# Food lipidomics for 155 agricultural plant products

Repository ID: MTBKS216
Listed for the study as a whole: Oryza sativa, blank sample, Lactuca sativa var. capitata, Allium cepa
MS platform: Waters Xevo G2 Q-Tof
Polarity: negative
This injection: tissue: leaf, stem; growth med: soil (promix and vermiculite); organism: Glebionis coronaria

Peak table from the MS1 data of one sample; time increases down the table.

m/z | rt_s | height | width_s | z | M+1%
879.666 | 343 | 2.5e2 | 6 | - | -
955.721 | 344 | 6.5e2 | 6 | - | -
936.707 | 344 | 4.3e2 | 2 | - | -
669.455 | 344 | 2.9e2 | 6 | - | -
855.612 | 344 | 2.4e2 | 4 | - | -
106.041 | 344 | 3.6e2 | 4 | - | -
960.733 | 344 | 3.2e2 | 5 | - | -
847.848 | 345 | 1.7e2 | 4 | - | -
984.697 | 346 | 6.6e2 | 5 | 1 | 33
1030.684 | 346 | 6.4e2 | 5 | 1 | 71
573.495 | 346 | 6.1e2 | 5 | 1 | 42
956.734 | 346 | 5.5e2 | 4 | - | -
954.715 | 346 | 3.7e2 | 6 | - | -
1296.134 | 346 | 3.0e2 | 3 | - | -
887.654 | 346 | 2.6e2 | 8 | - | -
1012.568 | 346 | 2.4e2 | 7 | - | -
1048.570 | 346 | 2.0e2 | 4 | - | -
873.693 | 346 | 2.8e2 | 3 | - | -
136.054 | 347 | 2.2e2 | 3 | - | -
485.276 | 347 | 2.8e2 | 2 | - | -
144.878 | 347 | 2.5e2 | 7 | - | -
691.445 | 347 | 2.2e2 | 2 | - | -
124.051 | 347 | 2.0e2 | 2 | - | -
100.937 | 348 | 4.4e2 | 3 | - | -
560.469 | 348 | 2.4e2 | 2 | - | -
910.588 | 348 | 5.2e2 | 3 | - | -
902.548 | 348 | 4.8e2 | 2 | - | -
887.664 | 348 | 3.6e2 | 2 | - | -
1002.749 | 348 | 2.5e2 | 4 | - | -
803.562 | 348 | 2.0e2 | 2 | - | -
842.594 | 348 | 4.3e2 | 2 | - | -
503.375 | 348 | 4.2e2 | 3 | - | -
696.475 | 348 | 3.8e2 | 2 | - | -
587.510 | 348 | 2.1e2 | 1 | - | -
913.670 | 348 | 2.1e2 | 2 | - | -
825.611 | 348 | 6.6e2 | 2 | - | -
672.473 | 348 | 3.6e2 | 4 | - | -
1008.742 | 348 | 3.5e2 | 2 | - | -
112.040 | 348 | 2.0e2 | 2 | - | -
901.544 | 349 | 5.2e2 | 5 | - | -
693.437 | 349 | 4.0e2 | 2 | - | -
860.621 | 349 | 2.7e2 | 3 | - | -
486.468 | 349 | 2.4e2 | 2 | - | -
844.619 | 349 | 1.6e2 | 3 | - | -
938.655 | 349 | 3.9e2 | 2 | - | -
899.652 | 349 | 3.5e2 | 3 | - | -
123.059 | 349 | 2.4e2 | 2 | - | -
1069.716 | 349 | 2.0e2 | 2 | - | -
940.714 | 349 | 4.0e2 | 3 | - | -
898.635 | 349 | 2.8e2 | 2 | - | -
802.559 | 349 | 2.7e2 | 2 | - | -
1125.716 | 349 | 1.4e2 | 2 | - | -
910.667 | 349 | 2.7e2 | 1 | - | -
952.539 | 349 | 2.4e2 | 1 | - | -
940.537 | 349 | 2.1e2 | 2 | - | -
1071.704 | 349 | 2.0e2 | 2 | - | -
824.534 | 350 | 1.6e2 | 3 | - | -
815.558 | 350 | 1.6e2 | 2 | - | -
896.663 | 350 | 1.4e2 | 2 | - | -
874.632 | 350 | 6.1e2 | 2 | - | -
1007.732 | 350 | 3.2e2 | 1 | - | -
142.883 | 350 | 2.6e2 | 3 | - | -
106.043 | 350 | 2.0e2 | 3 | - | -
900.702 | 350 | 3.2e2 | 2 | - | -
130.041 | 350 | 2.3e2 | 2 | - | -
195.810 | 350 | 2.2e2 | 6 | - | -
721.611 | 350 | 2.1e2 | 3 | - | -
746.625 | 350 | 3.7e2 | 1 | - | -
898.645 | 350 | 3.5e2 | 2 | - | -
495.475 | 350 | 2.7e2 | 3 | - | -
875.657 | 350 | 1.8e2 | 2 | - | -
800.621 | 350 | 1.4e2 | 3 | - | -
951.530 | 351 | 3.1e2 | 2 | - | -
682.639 | 351 | 6.0e2 | 4 | - | -
696.477 | 351 | 4.3e2 | 1 | - | -
1096.737 | 351 | 2.3e2 | 2 | - | -
1070.708 | 351 | 2.2e2 | 4 | 1 | 65
1007.745 | 351 | 2.1e2 | 2 | - | -
106.039 | 351 | 1.6e2 | 3 | - | -
1131.695 | 351 | 1.5e2 | 2 | - | -
797.606 | 351 | 5.4e2 | 2 | - | -
100.935 | 352 | 5.2e2 | 3 | - | -
719.623 | 352 | 4.4e2 | 2 | - | -
672.466 | 352 | 4.3e2 | 5 | - | -
913.670 | 352 | 1.5e2 | 2 | - | -
746.633 | 352 | 6.3e2 | 2 | - | -
720.612 | 352 | 5.6e2 | 5 | - | -
180.843 | 352 | 5.1e2 | 2 | - | -
683.642 | 352 | 4.8e2 | 2 | - | -
890.686 | 352 | 4.4e2 | 4 | - | -
850.623 | 352 | 3.0e2 | 2 | - | -
695.456 | 352 | 6.0e2 | 2 | - | -
891.680 | 352 | 4.2e2 | 2 | 1 | 51
901.673 | 352 | 3.0e2 | 3 | - | -
843.596 | 352 | 4.2e2 | 2 | - | -
670.455 | 352 | 3.5e2 | 2 | - | -
885.651 | 352 | 1.7e2 | 2 | - | -
1008.728 | 352 | 1.5e2 | 2 | - | -
939.531 | 353 | 3.5e2 | 2 | - | -
814.583 | 353 | 2.5e2 | 2 | - | -
724.660 | 353 | 2.1e2 | 2 | - | -
148.051 | 353 | 1.6e2 | 3 | - | -
953.696 | 353 | 1.7e2 | 2 | - | -
912.672 | 353 | 2.9e2 | 6 | - | -
855.625 | 353 | 2.2e2 | 7 | - | -
673.480 | 353 | 2.1e2 | 3 | - | -
146.881 | 353 | 1.8e2 | 1 | - | -
547.470 | 353 | 5.8e2 | 2 | - | -
669.465 | 353 | 3.1e2 | 1 | - | -
1027.753 | 353 | 3.0e2 | 2 | - | -
691.444 | 353 | 1.8e2 | 2 | - | -
895.683 | 353 | 1.8e2 | 3 | - | -
780.605 | 354 | 6.6e2 | 7 | 1 | 53
937.519 | 354 | 6.0e2 | 3 | - | -
100.933 | 354 | 5.1e2 | 10 | - | -
842.617 | 354 | 4.6e2 | 1 | - | -
144.881 | 354 | 4.4e2 | 4 | - | -
180.840 | 354 | 6.6e2 | 3 | - | -
158.973 | 354 | 5.3e2 | 4 | - | -
197.808 | 354 | 1.9e2 | 3 | - | -
187.945 | 354 | 1.5e2 | 3 | - | -
780.664 | 354 | 1.5e2 | 2 | - | -
729.632 | 354 | 6.4e2 | 1 | - | -
812.615 | 354 | 3.9e2 | 2 | - | -
854.599 | 354 | 2.5e2 | 1 | - | -
952.664 | 354 | 1.7e2 | 3 | - | -
137.032 | 354 | 1.7e2 | 5 | - | -
749.654 | 354 | 4.8e2 | 4 | - | -
802.556 | 354 | 4.4e2 | 3 | - | -
669.453 | 354 | 3.5e2 | 2 | - | -
742.646 | 354 | 2.8e2 | 5 | - | -
897.666 | 354 | 2.4e2 | 4 | - | -
926.688 | 355 | 4.0e2 | 5 | - | -
874.637 | 355 | 6.4e2 | 4 | - | -
951.512 | 355 | 3.2e2 | 3 | - | -
782.617 | 355 | 2.2e2 | 4 | - | -
670.453 | 356 | 2.0e2 | 4 | - | -
937.540 | 356 | 5.4e2 | 3 | - | -
778.616 | 356 | 3.6e2 | 3 | - | -
854.616 | 356 | 2.9e2 | 3 | - | -
939.547 | 357 | 3.4e2 | 7 | - | -
729.634 | 357 | 3.2e2 | 3 | - | -
843.594 | 357 | 2.6e2 | 4 | - | -
754.644 | 357 | 2.3e2 | 4 | - | -
811.623 | 358 | 3.6e2 | 6 | - | -
792.598 | 358 | 3.1e2 | 5 | - | -
952.504 | 358 | 1.5e2 | 3 | - | -
123.058 | 358 | 2.4e2 | 5 | - | -
486.476 | 358 | 1.4e2 | 6 | - | -
921.693 | 358 | 2.4e2 | 4 | - | -
137.008 | 358 | 1.9e2 | 4 | - | -
922.689 | 359 | 4.2e2 | 4 | - | -
197.806 | 359 | 3.7e2 | 5 | - | -
842.587 | 359 | 2.5e2 | 4 | - | -
1030.750 | 359 | 1.6e2 | 3 | - | -
852.638 | 359 | 5.3e2 | 4 | - | -
983.716 | 359 | 2.5e2 | 6 | - | -
937.622 | 359 | 1.4e2 | 5 | - | -
651.506 | 361 | 3.3e2 | 4 | - | -
836.625 | 361 | 1.7e2 | 5 | - | -
505.459 | 361 | 6.3e2 | 7 | - | -
694.449 | 361 | 3.8e2 | 8 | - | -
947.704 | 361 | 2.6e2 | 7 | - | -
954.717 | 362 | 3.5e2 | 5 | - | -
852.654 | 362 | 3.2e2 | 10 | - | -
564.505 | 362 | 3.1e2 | 4 | - | -
697.473 | 363 | 6.0e2 | 6 | - | -
691.436 | 363 | 1.7e2 | 7 | - | -
847.592 | 363 | 1.4e2 | 5 | - | -
901.716 | 365 | 2.6e2 | 5 | - | -
955.701 | 365 | 1.8e2 | 9 | - | -
1082.758 | 366 | 3.2e2 | 8 | - | -
713.639 | 367 | 5.1e2 | 5 | - | -
1081.768 | 368 | 4.3e2 | 4 | - | -
1081.737 | 368 | 2.4e2 | 8 | - | -
669.458 | 368 | 1.7e2 | 3 | - | -
767.630 | 368 | 1.5e2 | 3 | - | -
814.646 | 368 | 1.5e2 | 6 | - | -
871.672 | 369 | 4.8e2 | 2 | - | -
883.669 | 369 | 4.1e2 | 2 | - | -
100.933 | 369 | 3.5e2 | 3 | - | -
1005.760 | 369 | 3.0e2 | 5 | - | -
877.659 | 369 | 2.8e2 | 1 | - | -
873.692 | 369 | 2.7e2 | 2 | - | -
127.049 | 369 | 2.3e2 | 2 | - | -
130.043 | 369 | 1.6e2 | 3 | - | -
672.469 | 369 | 5.2e2 | 9 | - | -
714.623 | 369 | 4.1e2 | 3 | - | -
833.513 | 369 | 1.8e2 | 5 | - | -
806.630 | 369 | 4.1e2 | 2 | - | -
725.647 | 369 | 3.4e2 | 3 | - | -
794.672 | 369 | 3.0e2 | 1 | - | -
742.647 | 369 | 2.4e2 | 4 | - | -
939.549 | 369 | 2.4e2 | 2 | - | -
134.036 | 369 | 2.0e2 | 2 | - | -
644.556 | 369 | 1.5e2 | 4 | - | -
589.518 | 369 | 4.4e2 | 3 | - | -
506.474 | 369 | 3.6e2 | 2 | - | -
793.663 | 369 | 1.9e2 | 3 | - | -
825.630 | 369 | 1.5e2 | 4 | - | -
